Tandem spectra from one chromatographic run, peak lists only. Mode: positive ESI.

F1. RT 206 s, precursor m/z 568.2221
169.112 : 999
197.103 : 329
328.179 : 262
338.091 : 227
241.051 : 113
170.115 : 112
231.139 : 100
409.153 : 94
195.051 : 68
213.059 : 65
284.085 : 63
329.183 : 57
255.064 : 54
339.093 : 53
437.143 : 51
167.060 : 44
198.105 : 42
292.090 : 40
120.064 : 37
186.099 : 32

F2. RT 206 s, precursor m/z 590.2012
590.201 : 999
477.133 : 553
350.158 : 332
237.090 : 234
478.136 : 201
378.078 : 157
431.131 : 107
351.161 : 77
129.085 : 70
263.030 : 62
120.066 : 47
235.038 : 46
154.064 : 44
169.112 : 44
479.133 : 38
379.080 : 34
86.084 : 32
360.071 : 31
143.097 : 29
238.091 : 29
211.116 : 29
115.071 : 29
459.129 : 28
130.088 : 27
197.103 : 27
102.041 : 26
344.135 : 26
186.101 : 25

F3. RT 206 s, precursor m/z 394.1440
120.065 : 999
235.077 : 447
218.052 : 107
121.067 : 106
130.048 : 94
189.077 : 90
103.040 : 58
236.078 : 46
201.095 : 43
176.048 : 38
217.067 : 30

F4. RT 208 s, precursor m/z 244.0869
197.121 : 999
141.097 : 835
113.104 : 327
169.127 : 265
198.123 : 198
84.079 : 166
120.077 : 135
225.134 : 122
170.130 : 118
244.087 : 117
95.048 : 115
111.968 : 98
133.049 : 98
169.040 : 96
77.076 : 95
84.958 : 95
103.010 : 95
140.992 : 95
185.112 : 94
110.101 : 92
150.019 : 92
107.043 : 90
226.073 : 90
152.104 : 89
194.949 : 86
121.087 : 84
170.014 : 83
186.108 : 83

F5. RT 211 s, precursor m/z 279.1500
231.096 : 999
120.072 : 587
203.105 : 544
186.077 : 502
91.047 : 435
175.074 : 356
130.054 : 291
131.038 : 242
103.047 : 207
232.099 : 190
147.082 : 164
86.091 : 156
204.104 : 156
110.067 : 112
146.049 : 107
144.070 : 103
158.085 : 99
158.045 : 96
107.049 : 96
121.075 : 88
128.039 : 88
226.056 : 83
135.064 : 82
132.081 : 82
153.050 : 81
187.084 : 81
136.067 : 77
185.080 : 74

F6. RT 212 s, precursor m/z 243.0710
198.053 : 999
172.075 : 998
170.059 : 463
243.071 : 421
216.062 : 400
145.066 : 334
173.077 : 255
200.067 : 176
103.047 : 155
199.055 : 132
130.054 : 118
118.057 : 89
116.042 : 79
143.048 : 76
190.085 : 67
157.056 : 65
120.076 : 59
217.063 : 59
225.056 : 54
171.022 : 48
195.074 : 44
241.149 : 44
175.075 : 43
140.028 : 41
105.063 : 41
91.049 : 38
71.069 : 36
199.086 : 35

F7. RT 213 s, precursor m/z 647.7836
221.114 : 999
129.093 : 618
120.072 : 587
249.106 : 303
240.119 : 277
245.058 : 270
183.135 : 238
222.116 : 234
86.089 : 231
201.109 : 231
332.084 : 228
143.107 : 223
110.062 : 193
199.094 : 187
197.116 : 183
203.052 : 176
127.077 : 175
344.115 : 156
155.070 : 151
171.064 : 150
173.119 : 147
209.081 : 138
229.103 : 138
340.137 : 132
148.049 : 127
226.144 : 125
177.093 : 121
147.065 : 119

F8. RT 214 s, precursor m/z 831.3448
261.127 : 999
86.090 : 512
148.050 : 458
199.168 : 313
102.048 : 309
129.093 : 292
455.266 : 253
243.123 : 253
489.113 : 233
211.082 : 224
800.376 : 211
356.204 : 204
570.283 : 193
831.349 : 180
226.103 : 176
227.161 : 173
171.065 : 168
602.187 : 167
360.080 : 162
231.045 : 158
701.303 : 155
262.130 : 153
84.075 : 148
374.094 : 143
245.060 : 138
259.075 : 135
644.746 : 130
687.286 : 129

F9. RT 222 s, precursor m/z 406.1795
406.183 : 999
129.090 : 465
136.065 : 401
205.112 : 317
86.089 : 315
139.073 : 262
298.124 : 258
84.072 : 232
120.070 : 230
226.103 : 221
217.040 : 217
85.041 : 212
196.044 : 207
199.069 : 205
287.068 : 202
170.045 : 195
246.072 : 189
237.101 : 187
235.096 : 184
340.172 : 182
178.104 : 180
282.083 : 180
311.140 : 180
334.144 : 180
346.119 : 177
404.135 : 177
167.073 : 173
177.086 : 171

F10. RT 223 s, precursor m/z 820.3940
478.231 : 999
351.176 : 932
379.170 : 860
450.236 : 410
479.232 : 288
266.093 : 273
591.307 : 221
352.177 : 207
136.065 : 185
380.172 : 173
183.136 : 169
129.092 : 165
300.108 : 140
706.317 : 131
228.117 : 128
705.331 : 108
343.174 : 105
120.071 : 103
451.240 : 100
226.102 : 93
267.097 : 91
360.163 : 88
480.242 : 83
327.178 : 79
116.061 : 78
217.102 : 78
258.129 : 73
592.315 : 72

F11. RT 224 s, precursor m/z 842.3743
842.372 : 999
120.072 : 196
129.094 : 174
173.081 : 159
189.075 : 152
155.069 : 131
186.073 : 122
143.071 : 117
227.090 : 103
172.069 : 95
86.090 : 95
84.074 : 91
213.073 : 89
127.075 : 87
171.062 : 87
201.109 : 86
240.118 : 84
286.137 : 80
201.132 : 78
202.067 : 78
325.123 : 77
723.831 : 77
86.053 : 75
129.056 : 75
312.124 : 74
159.065 : 74
729.277 : 73
414.162 : 72

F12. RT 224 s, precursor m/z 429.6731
129.091 : 999
136.064 : 833
337.146 : 695
120.075 : 646
301.134 : 578
170.046 : 467
84.075 : 456
199.063 : 432
183.134 : 415
114.082 : 409
130.038 : 386
281.132 : 386
86.088 : 356
254.099 : 351
278.129 : 348
376.141 : 348
239.099 : 330
181.118 : 327
199.086 : 321
155.066 : 315
258.098 : 315
138.045 : 313
236.060 : 310
266.121 : 307
112.077 : 304
102.052 : 301
220.132 : 301
239.990 : 301

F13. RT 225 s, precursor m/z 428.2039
428.204 : 999
129.094 : 96
167.069 : 72
426.201 : 69
301.134 : 63
102.051 : 63
120.074 : 59
110.065 : 58
425.209 : 56
156.068 : 55
115.044 : 50
425.194 : 50
233.112 : 50
252.151 : 50
169.124 : 49
157.097 : 48
130.079 : 46
221.116 : 45
262.097 : 45
310.113 : 45
243.153 : 45
332.153 : 44
183.071 : 43
155.107 : 42
254.064 : 42
353.192 : 42
208.097 : 40
252.089 : 40

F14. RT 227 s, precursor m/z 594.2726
226.105 : 999
129.096 : 863
181.085 : 741
209.080 : 633
115.078 : 602
278.132 : 585
434.175 : 570
150.050 : 532
296.142 : 529
544.242 : 448
120.074 : 440
323.148 : 431
406.180 : 401
198.112 : 399
249.111 : 340
136.066 : 334
183.137 : 327
227.107 : 286
155.108 : 238
367.210 : 235
226.141 : 224
268.148 : 215
306.123 : 215
349.199 : 213
436.227 : 213
110.064 : 205
104.046 : 204
139.079 : 199

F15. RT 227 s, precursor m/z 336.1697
120.073 : 999
177.089 : 225
130.058 : 184
121.076 : 115
144.072 : 63
142.057 : 56
177.126 : 50
156.067 : 46
295.179 : 45
188.057 : 44
103.048 : 43
221.094 : 41
132.071 : 41
104.050 : 38
249.096 : 37
329.076 : 36
121.021 : 35
83.064 : 33
129.102 : 32
168.072 : 32
122.086 : 32
192.104 : 30

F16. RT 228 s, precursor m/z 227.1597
182.071 : 999
154.146 : 639
114.083 : 573
86.090 : 461
225.124 : 419
182.141 : 372
183.074 : 253
114.034 : 209
199.166 : 190
183.142 : 167
154.056 : 142
96.073 : 138
113.025 : 138
164.130 : 115
156.070 : 111
180.010 : 108
170.096 : 105
169.064 : 104
98.089 : 102
186.102 : 98
211.074 : 93
115.087 : 89
81.054 : 85
86.054 : 85
107.079 : 85
111.086 : 85
136.085 : 85
167.057 : 81

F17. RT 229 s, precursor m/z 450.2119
450.211 : 999
227.161 : 238
86.089 : 216
129.095 : 133
120.071 : 119
84.037 : 88
301.049 : 84
195.134 : 81
84.075 : 77
347.131 : 76
100.068 : 72
226.138 : 70
154.150 : 69
133.076 : 68
280.080 : 68
447.705 : 67
136.068 : 65
301.096 : 65
367.141 : 65
233.053 : 64
182.142 : 63
294.165 : 62
240.116 : 60
143.072 : 58
189.080 : 55
277.075 : 55
290.099 : 55
144.069 : 54

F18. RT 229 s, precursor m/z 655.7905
360.167 : 999
263.121 : 434
361.169 : 213
199.130 : 184
129.093 : 114
171.137 : 81
264.124 : 77
226.102 : 70
120.072 : 63
197.115 : 53
84.074 : 52
199.167 : 52
169.121 : 49
86.089 : 47
136.066 : 44
296.180 : 41
460.228 : 40
395.238 : 38
166.074 : 38
84.037 : 37
173.117 : 37
195.099 : 37
167.107 : 33
170.050 : 32

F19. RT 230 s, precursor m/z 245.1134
136.055 : 999
230.091 : 939
245.113 : 742
151.077 : 357
175.077 : 283
231.095 : 215
107.043 : 190
229.083 : 166
137.061 : 133
148.066 : 130
146.051 : 103
135.047 : 97
201.088 : 79
108.060 : 78
187.073 : 70
147.059 : 68
131.042 : 60
185.072 : 60
215.067 : 59
121.023 : 56
95.055 : 45
217.119 : 43
121.072 : 42
202.095 : 42
118.045 : 39
186.074 : 38
97.036 : 37
203.071 : 34

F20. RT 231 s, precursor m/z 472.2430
472.241 : 999
110.069 : 73
120.079 : 63
129.100 : 60
213.121 : 54
336.176 : 42
155.077 : 41
169.127 : 39
199.171 : 39
277.090 : 38
318.144 : 34
169.103 : 33
240.130 : 33
89.057 : 33
241.112 : 31
171.069 : 31
353.106 : 31
162.084 : 30
86.095 : 29
257.102 : 29
136.071 : 28
155.111 : 28
196.072 : 28
469.227 : 28
133.083 : 27
201.118 : 27
237.094 : 27
130.061 : 27

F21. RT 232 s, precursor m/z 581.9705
136.072 : 999
129.098 : 570
120.076 : 372
134.040 : 367
205.074 : 350
356.183 : 338
84.077 : 336
243.102 : 320
110.067 : 278
469.264 : 265
240.127 : 246
86.094 : 234
155.076 : 233
173.126 : 218
228.128 : 218
189.081 : 194
326.164 : 192
183.144 : 183
242.144 : 182
102.050 : 179
169.094 : 178
201.118 : 171
207.107 : 170
141.061 : 169
183.106 : 153
195.106 : 153
137.076 : 145
229.109 : 145

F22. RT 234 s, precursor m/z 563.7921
333.043 : 999
255.104 : 285
129.095 : 274
226.141 : 165
334.044 : 130
143.109 : 93
276.139 : 68
136.068 : 53
84.077 : 53
155.073 : 51
86.090 : 51
325.202 : 50
185.154 : 46
120.073 : 43
215.126 : 42
145.090 : 38
228.121 : 38
213.150 : 38
212.091 : 33
130.097 : 32
357.207 : 32
148.053 : 31
171.103 : 31
329.159 : 31

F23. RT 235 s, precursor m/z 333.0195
333.017 : 999
331.163 : 136
230.013 : 124
177.027 : 99
130.046 : 95
120.064 : 87
145.055 : 82
175.996 : 80
197.063 : 77
314.076 : 77
109.029 : 73
143.074 : 72
132.882 : 64
146.057 : 64
160.102 : 63
213.996 : 63
145.005 : 62
198.053 : 61
195.947 : 59
196.082 : 59
86.088 : 58
68.887 : 55
155.989 : 55
233.056 : 55
84.034 : 55
161.046 : 55
172.006 : 55
119.076 : 54

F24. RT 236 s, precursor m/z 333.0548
333.053 : 999
120.083 : 193
132.075 : 173
108.040 : 170
177.046 : 155
213.024 : 133
272.065 : 129
234.139 : 127
188.143 : 121
100.102 : 119
277.132 : 119
161.109 : 118
178.054 : 110
331.201 : 110
135.056 : 106
171.045 : 104
189.065 : 103
228.999 : 103
190.057 : 100
269.123 : 100
285.110 : 100
86.096 : 99
126.092 : 99
145.049 : 99
322.055 : 99
110.075 : 97
180.060 : 97
206.081 : 97

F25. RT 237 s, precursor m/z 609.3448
351.193 : 999
266.107 : 624
183.144 : 392
379.187 : 319
352.196 : 216
450.259 : 110
267.109 : 88
380.189 : 81
183.072 : 77
478.252 : 75
129.099 : 74
231.163 : 68
238.113 : 63
184.148 : 57
479.254 : 43
451.258 : 37
353.198 : 35
136.073 : 35
120.078 : 32
333.055 : 32

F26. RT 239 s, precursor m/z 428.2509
298.174 : 999
199.107 : 705
169.133 : 660
197.128 : 635
397.242 : 589
263.138 : 541
171.112 : 444
296.196 : 389
280.164 : 271
398.245 : 184
369.247 : 183
395.262 : 165
181.096 : 153
360.189 : 153
299.179 : 152
171.148 : 121
236.138 : 107
199.143 : 106
279.170 : 100
297.196 : 96
198.132 : 92
379.231 : 91
153.102 : 86
120.080 : 79
264.139 : 78
200.111 : 75
155.082 : 69
209.092 : 69

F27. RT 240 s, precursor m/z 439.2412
169.132 : 999
263.139 : 746
433.238 : 724
197.128 : 696
110.069 : 640
389.248 : 616
336.186 : 522
382.173 : 513
171.113 : 490
296.196 : 415
235.102 : 411
199.107 : 382
360.193 : 376
334.175 : 370
435.252 : 369
188.067 : 365
298.173 : 326
280.166 : 320
265.153 : 314
129.101 : 309
145.104 : 270
285.117 : 270
98.097 : 268
120.079 : 268
272.154 : 262
155.081 : 260
213.128 : 258
361.192 : 251

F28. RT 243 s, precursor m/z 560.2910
560.292 : 999
129.099 : 318
120.077 : 169
226.149 : 152
261.154 : 128
233.160 : 110
84.077 : 103
197.122 : 90
143.112 : 84
263.132 : 79
171.110 : 64
318.172 : 61
155.077 : 56
244.117 : 54
215.135 : 53
86.091 : 53
139.082 : 53
173.091 : 52
325.212 : 52
84.042 : 50
155.113 : 49
169.131 : 49
127.085 : 47
491.236 : 46
228.087 : 43
110.068 : 42
276.145 : 42
157.053 : 42

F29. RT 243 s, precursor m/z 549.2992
129.099 : 999
120.077 : 854
229.146 : 691
84.078 : 443
197.123 : 369
211.138 : 362
229.110 : 340
166.077 : 326
183.141 : 324
122.087 : 290
84.040 : 278
431.173 : 278
546.733 : 276
130.059 : 266
270.126 : 262
268.149 : 260
169.092 : 250
226.110 : 236
86.093 : 232
141.100 : 232
98.058 : 230
212.096 : 226
509.706 : 226
169.136 : 224
110.069 : 222
429.242 : 222
228.115 : 214
155.116 : 211

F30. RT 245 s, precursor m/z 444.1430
444.144 : 999
314.085 : 321
301.111 : 296
129.098 : 255
342.083 : 162
120.076 : 144
136.072 : 125
86.092 : 111
158.090 : 108
196.089 : 105
249.152 : 105
269.143 : 99
187.026 : 96
362.101 : 96
170.054 : 94
185.061 : 92
286.129 : 91
116.066 : 91
370.068 : 91
157.089 : 89
110.069 : 86
171.072 : 85
181.056 : 81
218.118 : 81
296.043 : 79
152.063 : 79
156.111 : 77
277.082 : 77

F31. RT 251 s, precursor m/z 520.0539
129.105 : 999
244.100 : 293
240.140 : 288
258.153 : 287
84.083 : 264
173.096 : 259
120.084 : 214
315.177 : 195
173.134 : 161
201.094 : 159
442.276 : 149
102.058 : 146
86.099 : 145
130.091 : 141
276.162 : 136
233.172 : 131
141.109 : 130
228.180 : 127
297.164 : 127
110.072 : 121
185.134 : 121
311.180 : 117
198.095 : 112
211.120 : 112
222.130 : 108
187.078 : 108
147.116 : 96
127.053 : 93

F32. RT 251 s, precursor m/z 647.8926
360.202 : 999
263.147 : 961
361.206 : 257
129.105 : 249
312.199 : 201
541.314 : 180
183.153 : 171
211.150 : 171
197.135 : 169
264.151 : 163
296.207 : 150
120.085 : 144
84.083 : 127
169.139 : 106
523.302 : 100
126.058 : 96
542.313 : 93
147.077 : 88
230.120 : 87
265.151 : 81
397.259 : 76
422.247 : 75
136.077 : 73
212.112 : 71
130.055 : 70
216.135 : 70
298.182 : 70
257.159 : 68

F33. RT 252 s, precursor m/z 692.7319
129.106 : 999
360.199 : 509
263.145 : 393
120.084 : 263
130.107 : 197
240.137 : 160
136.079 : 137
201.090 : 131
258.152 : 127
201.127 : 125
86.099 : 122
102.057 : 115
330.191 : 113
173.099 : 112
141.107 : 110
171.081 : 108
130.088 : 105
84.082 : 102
155.118 : 96
638.363 : 96
228.136 : 95
245.085 : 94
276.162 : 93
272.132 : 90
329.188 : 90
202.090 : 90
442.276 : 90
126.060 : 89

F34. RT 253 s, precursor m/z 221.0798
177.053 : 999
221.080 : 857
150.040 : 508
136.025 : 381
109.013 : 295
178.055 : 162
124.024 : 103
151.041 : 100
175.036 : 82
117.060 : 72
179.047 : 72
149.029 : 64
203.067 : 55
152.037 : 52
137.028 : 45
176.039 : 44
134.943 : 35
193.060 : 33
162.025 : 33
160.029 : 32

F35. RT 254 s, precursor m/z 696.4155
360.199 : 999
263.146 : 711
361.202 : 252
129.105 : 129
195.118 : 106
197.133 : 104
120.085 : 98
264.147 : 96
638.367 : 87
409.253 : 72
308.202 : 72
86.098 : 65
169.137 : 64
692.900 : 64
126.058 : 62
537.317 : 60
226.124 : 59
620.347 : 52
201.127 : 49
693.404 : 49
84.081 : 47
610.370 : 47
286.142 : 46
362.206 : 46
639.369 : 43
211.150 : 42
136.077 : 42
167.123 : 39

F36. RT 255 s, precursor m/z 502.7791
120.090 : 999
429.238 : 792
502.779 : 653
407.225 : 646
358.697 : 417
429.739 : 398
287.160 : 385
407.727 : 345
323.192 : 302
384.220 : 284
371.701 : 272
420.235 : 252
349.687 : 242
474.238 : 224
396.729 : 189
480.761 : 187
430.241 : 183
129.112 : 178
380.707 : 170
335.690 : 150
251.128 : 138
309.177 : 128
398.221 : 128
493.770 : 124
494.270 : 123
420.187 : 118
213.138 : 116
420.734 : 115

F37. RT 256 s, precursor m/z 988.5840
988.585 : 999
360.219 : 128
960.522 : 40
361.222 : 34
263.158 : 31
961.524 : 27
841.502 : 24
944.550 : 17
508.312 : 15
945.552 : 11
607.387 : 11
409.236 : 11
962.524 : 11
608.386 : 10
459.300 : 10
842.514 : 9
362.220 : 9
264.162 : 9
776.497 : 8
480.315 : 8
509.319 : 7
601.382 : 6
410.244 : 5
197.142 : 5

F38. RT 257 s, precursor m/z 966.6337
360.232 : 999
361.234 : 172
508.332 : 168
263.168 : 117
409.252 : 114
607.410 : 72
509.334 : 44
480.334 : 37
381.256 : 36
459.310 : 32

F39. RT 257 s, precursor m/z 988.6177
988.618 : 999
360.230 : 146
361.234 : 36
960.555 : 35
841.536 : 25
263.167 : 20
961.555 : 20
508.330 : 19
944.588 : 15
607.415 : 14
945.586 : 12
409.251 : 11
962.557 : 11
842.529 : 9
362.238 : 9
264.172 : 8
169.150 : 8
509.330 : 7
129.116 : 7
580.369 : 6
481.293 : 6
310.176 : 6
197.151 : 6
296.230 : 6
970.603 : 6
459.307 : 6
687.376 : 5
480.338 : 5

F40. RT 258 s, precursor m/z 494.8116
120.094 : 999
129.116 : 779
169.153 : 575
382.215 : 505
310.172 : 443
481.292 : 428
263.167 : 410
381.254 : 289
334.207 : 242
140.086 : 240
197.148 : 224
292.162 : 220
103.065 : 188
383.218 : 183
433.284 : 178
409.251 : 171
226.144 : 169
121.095 : 168
84.090 : 161
403.242 : 159
240.161 : 156
235.133 : 155
264.166 : 155
388.759 : 141
285.152 : 136
482.296 : 134
138.067 : 133
360.230 : 132

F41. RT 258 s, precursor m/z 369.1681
369.169 : 999
223.133 : 78
136.078 : 66
113.113 : 58
269.932 : 58
282.135 : 56
146.045 : 55
223.106 : 54
264.125 : 54
244.196 : 54
220.985 : 53
288.136 : 52
212.174 : 51
102.056 : 50
152.068 : 50
194.140 : 50
218.081 : 50
144.088 : 49
201.076 : 49
202.963 : 49
241.116 : 49
276.993 : 49
317.212 : 48
132.059 : 47
219.095 : 47
275.104 : 47
299.119 : 47
327.214 : 47

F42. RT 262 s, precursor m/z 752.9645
360.203 : 999
263.147 : 478
361.206 : 207
264.151 : 73
197.136 : 61
195.119 : 60
183.155 : 54
129.105 : 51
639.367 : 49
751.462 : 48
120.085 : 47
409.257 : 42
638.372 : 41
308.206 : 37
84.083 : 34
169.137 : 31

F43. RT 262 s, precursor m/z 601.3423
120.084 : 999
129.106 : 742
159.097 : 593
166.091 : 519
186.131 : 463
255.155 : 360
272.184 : 323
296.148 : 310
102.058 : 267
200.149 : 250
195.085 : 211
127.090 : 208
570.287 : 177
169.141 : 174
187.132 : 170
169.102 : 170
215.152 : 169
187.091 : 167
197.128 : 166
160.097 : 164
209.096 : 155
338.159 : 151
144.085 : 149
130.068 : 146
167.085 : 144
196.119 : 135
84.083 : 134
197.099 : 133

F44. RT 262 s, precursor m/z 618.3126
129.105 : 999
120.084 : 993
217.140 : 926
540.023 : 796
356.170 : 457
478.004 : 309
393.982 : 294
558.034 : 262
244.138 : 217
263.150 : 207
226.125 : 176
245.136 : 172
456.001 : 168
219.156 : 165
84.082 : 153
415.984 : 150
116.074 : 146
413.989 : 141
475.250 : 138
200.146 : 135
201.131 : 132
360.203 : 132
218.147 : 131
183.156 : 129
191.122 : 127
110.073 : 126
219.122 : 119
185.131 : 117

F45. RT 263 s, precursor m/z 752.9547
360.197 : 999
263.144 : 565
361.200 : 255
638.362 : 78
264.146 : 74
211.148 : 59
195.115 : 52
751.448 : 51
183.153 : 48
308.203 : 48
197.132 : 41
169.137 : 39
126.057 : 37
362.202 : 34
409.249 : 34
537.312 : 33
620.348 : 33

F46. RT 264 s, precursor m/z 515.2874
183.152 : 999
451.245 : 629
120.081 : 511
353.184 : 435
98.059 : 350
129.104 : 335
352.177 : 332
330.160 : 319
406.214 : 317
121.083 : 303
429.228 : 290
353.688 : 285
402.223 : 285
213.129 : 281
211.149 : 258
423.725 : 243
253.134 : 241
267.097 : 228
375.209 : 223
136.082 : 219
371.708 : 219
386.206 : 218
501.268 : 212
86.098 : 203
487.277 : 203
499.781 : 203
352.684 : 199
451.754 : 199

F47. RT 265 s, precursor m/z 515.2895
183.152 : 999
86.097 : 600
211.147 : 463
451.253 : 380
352.185 : 335
129.105 : 325
452.261 : 325
401.718 : 320
110.072 : 284
466.230 : 281
120.083 : 266
360.206 : 259
101.073 : 255
473.264 : 240
365.215 : 235
98.062 : 229
451.752 : 220
226.118 : 216
193.137 : 207
130.069 : 204
380.212 : 200
209.105 : 199
126.056 : 189
279.141 : 187
324.171 : 184
397.171 : 181
195.116 : 180
329.125 : 179

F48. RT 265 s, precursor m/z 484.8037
397.251 : 999
298.182 : 961
197.133 : 863
296.201 : 719
120.081 : 672
169.135 : 601
171.113 : 545
199.111 : 399
129.105 : 385
280.169 : 379
379.244 : 340
217.135 : 305
271.066 : 294
299.179 : 276
211.145 : 257
369.258 : 229
155.082 : 228
239.127 : 211
297.184 : 210
86.094 : 206
123.122 : 202
223.087 : 202
161.075 : 200
211.104 : 199
300.196 : 199
398.252 : 199
171.152 : 195
208.110 : 191

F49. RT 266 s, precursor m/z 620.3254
540.015 : 999
120.083 : 645
558.024 : 371
129.104 : 328
477.997 : 290
476.002 : 271
393.978 : 230
455.995 : 224
413.987 : 185
226.160 : 182
219.115 : 175
235.121 : 165
219.154 : 157
191.123 : 139
215.143 : 137
136.077 : 131
351.967 : 126
541.020 : 116
233.132 : 113
192.125 : 112
269.938 : 111
373.968 : 104
86.098 : 100
261.134 : 99
291.951 : 92
334.144 : 91
290.928 : 88
414.969 : 87

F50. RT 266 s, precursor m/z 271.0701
271.070 : 999
153.024 : 383
215.078 : 264
243.074 : 219
253.058 : 116
149.029 : 100
197.066 : 92
169.071 : 79
159.049 : 77
91.057 : 64
145.034 : 63
141.075 : 54
244.077 : 45
165.025 : 41
216.081 : 38
187.079 : 33
119.053 : 33
154.028 : 25
131.053 : 23
225.063 : 22
159.087 : 21
200.054 : 21
173.065 : 21
147.049 : 21
201.061 : 20
115.059 : 20
254.063 : 20
205.085 : 20

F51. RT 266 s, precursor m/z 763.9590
360.204 : 999
263.148 : 590
707.918 : 416
707.415 : 360
183.156 : 325
211.151 : 264
361.207 : 204
708.419 : 176
126.059 : 145
264.152 : 119
763.959 : 110
382.187 : 106
308.207 : 94
195.121 : 82
136.079 : 77
197.137 : 68
658.889 : 64
708.918 : 63
86.098 : 61
98.063 : 57
167.124 : 57
212.156 : 56
362.211 : 56
527.816 : 48
659.386 : 48
120.083 : 46
184.159 : 44
129.107 : 44

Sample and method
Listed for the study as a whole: Staphylococcus aureus, Staphylococcus haemolyticus, Acinetobacter pittii, Pantoea conspicua
MS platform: maXis
Study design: Bacterial isolates from the International Space Station were extracted with 50% methanol and profiled by C18 LC-MS/MS in positive mode. The study pairs metabolomic data with metagenomes of each isolate. Runs include isolate samples, solvent and resuspension buffer blanks.
Sample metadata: extract: 50% methanol; method: C18 reversed phase, positive mode, maXis Impact; material: bacterial isolate extract
Dataset: Metabolome vs Metagenome Project
